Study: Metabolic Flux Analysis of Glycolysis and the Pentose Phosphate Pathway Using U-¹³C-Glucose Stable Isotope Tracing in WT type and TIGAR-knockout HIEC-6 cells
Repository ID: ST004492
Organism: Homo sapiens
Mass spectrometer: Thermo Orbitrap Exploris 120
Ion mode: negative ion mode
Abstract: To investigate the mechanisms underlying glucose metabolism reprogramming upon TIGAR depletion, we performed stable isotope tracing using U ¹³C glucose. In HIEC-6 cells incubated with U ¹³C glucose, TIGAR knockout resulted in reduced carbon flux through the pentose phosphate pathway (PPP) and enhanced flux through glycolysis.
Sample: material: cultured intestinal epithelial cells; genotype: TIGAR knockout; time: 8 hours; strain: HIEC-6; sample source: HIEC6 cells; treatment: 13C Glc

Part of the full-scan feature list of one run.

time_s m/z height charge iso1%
368 137.8919 3.4e5 - -
368 181.8784 2.6e5 - -
368 181.8810 2.3e5 - -
368 197.8855 1.8e6 1 13
368 117.9287 1.7e6 - -
368 261.8348 1.3e6 1 16
368 135.8948 8.3e5 - -
368 257.8450 8.2e5 - -
368 180.8827 8.1e5 - -
368 194.8910 7.0e5 - -
368 99.9257 6.1e5 - -
368 174.9374 5.1e5 - -
368 118.9269 5.1e5 - -
368 178.8441 4.0e5 - -
368 276.8422 3.4e5 - -
368 177.8881 3.3e5 - -
368 614.0742 3.3e5 1 14
368 336.8781 2.7e5 1 35
368 374.7974 2.6e5 1 25
368 356.7869 2.6e5 1 32
368 235.9789 2.5e5 1 17
368 98.9643 2.2e5 - -
368 297.8289 2.0e5 - -
368 377.9935 2.0e5 - -
368 115.9207 1.9e5 - -
368 349.8123 1.9e5 - -
369 213.8988 4.2e5 - -
369 132.9002 3.7e5 - -
369 404.9042 3.4e5 1 27
369 234.8199 3.2e5 - -
369 97.9595 2.4e5 - -
369 292.8367 1.7e6 1 15
369 218.8519 1.6e6 1 7
369 314.7846 5.9e5 1 21
369 372.8084 4.6e5 1 36
369 376.7458 2.4e5 1 34
369 219.8523 2.0e5 1 13
369 199.8510 1.5e6 - -
369 114.9341 7.4e5 - -
369 274.8261 2.2e5 - -
369 200.8588 2.1e5 - -
369 594.0951 5.9e5 - -
369 215.8595 4.1e5 - -
370 78.9590 9.9e5 - -
370 588.0750 2.8e5 - -
370 599.1119 2.1e5 - -
370 192.9114 1.3e6 - -
370 96.9696 9.5e5 - -
370 177.9031 3.7e5 - -
370 190.9860 2.1e5 - -
370 236.9768 3.4e5 - -
371 114.9341 7.3e5 - -
371 196.9026 5.7e5 - -
371 117.9287 1.7e6 - -
371 96.9696 9.1e5 - -
371 133.0143 3.9e5 - -
371 177.9031 3.6e5 - -
371 176.8953 9.8e5 - -
371 141.0169 7.9e5 - -
371 196.9044 3.5e5 - -
371 201.0255 3.4e5 - -
371 213.9083 2.8e5 - -
372 168.0431 3.4e5 - -
372 117.9287 1.6e6 - -
372 194.9091 4.1e5 - -
372 180.8421 1.9e5 - -
373 168.9893 6.2e5 - -
373 135.8948 7.2e5 - -
373 485.1988 5.4e5 1 26
373 201.0255 5.1e5 - -
373 259.0224 2.7e5 - -
373 350.8604 2.0e5 - -
373 134.0472 5.9e5 - -
374 96.9696 8.5e5 - -
374 191.0196 2.8e5 - -
374 158.9391 1.3e6 - -
374 192.9114 9.1e5 - -
374 568.9195 4.5e5 - -
374 216.8579 3.6e5 1 11
374 660.8832 3.5e5 - -
374 198.8932 2.4e5 - -
375 566.9252 1.1e6 - -
375 481.9418 5.9e5 - -
375 304.9790 5.3e5 - -
375 218.9422 4.9e5 - -
375 133.0143 4.3e5 - -
375 562.4072 4.1e5 - -
375 193.0264 3.0e5 - -
375 194.9001 2.8e5 - -
375 275.0884 2.5e5 - -
375 287.9210 2.4e5 - -
375 623.9243 2.2e5 1 29
375 256.8617 3.3e5 - -
375 532.9745 2.3e5 1 19
375 829.4006 2.0e5 2 105
375 486.9589 1.9e5 - -
375 567.9227 1.8e6 - -
375 201.0255 1.4e6 1 15
375 592.9958 1.1e6 1 22
375 197.8950 1.1e6 1 17
